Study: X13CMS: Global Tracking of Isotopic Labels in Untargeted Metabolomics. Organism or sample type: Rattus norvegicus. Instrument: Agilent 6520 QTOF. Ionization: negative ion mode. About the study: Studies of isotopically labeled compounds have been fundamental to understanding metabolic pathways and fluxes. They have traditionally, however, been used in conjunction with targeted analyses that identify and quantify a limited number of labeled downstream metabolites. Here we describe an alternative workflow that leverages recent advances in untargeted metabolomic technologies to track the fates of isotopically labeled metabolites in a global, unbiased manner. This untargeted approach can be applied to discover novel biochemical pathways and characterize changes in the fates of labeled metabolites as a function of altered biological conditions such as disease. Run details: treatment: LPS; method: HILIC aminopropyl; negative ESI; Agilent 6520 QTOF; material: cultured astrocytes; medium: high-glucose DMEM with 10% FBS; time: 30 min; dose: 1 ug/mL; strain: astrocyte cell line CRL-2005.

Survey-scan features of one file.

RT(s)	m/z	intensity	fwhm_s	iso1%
151	140.985	4.5e4	9	-
151	540.324	2.6e4	8	29
151	257.067	2.5e4	10	17
151	375.269	1.8e4	11	30
152	271.083	3.8e4	12	16
152	342.085	1.8e4	8	-
158	356.099	1.1e4	16	24
158	554.337	1.1e4	31	34
161	155.000	1.1e5	258	8
162	285.097	2.8e4	261	-
164	165.076	3.7e4	18	-
176	417.317	1.3e5	26	25
176	389.286	2.1e4	28	27
180	293.176	3.4e4	22	-
193	111.019	6.4e4	16	-
199	91.039	2.9e4	22	-
200	339.196	1.1e5	24	22
200	151.059	3.6e4	22	-
206	265.145	6.4e4	19	15
208	243.025	1.4e4	36	-
211	113.051	1.8e4	28	8
213	325.180	2.2e5	23	20
215	112.050	2.5e5	26	-
215	161.043	1.5e4	32	-
227	90.011	1.1e4	10	-
228	311.165	2.5e5	21	19
233	149.045	1.4e4	31	-
240	193.065	5.0e4	35	-
243	297.149	1.0e5	21	19
245	253.090	7.1e4	30	11
248	263.094	1.1e4	103	-
249	281.104	1.6e4	176	-
259	181.070	1.4e5	28	8
259	121.049	1.3e5	30	-
262	243.059	2.5e4	24	-
262	193.053	2.2e4	158	-
263	165.075	3.8e4	32	-
263	306.055	1.1e4	25	-
264	111.019	3.0e4	25	-
265	279.036	1.5e4	26	-
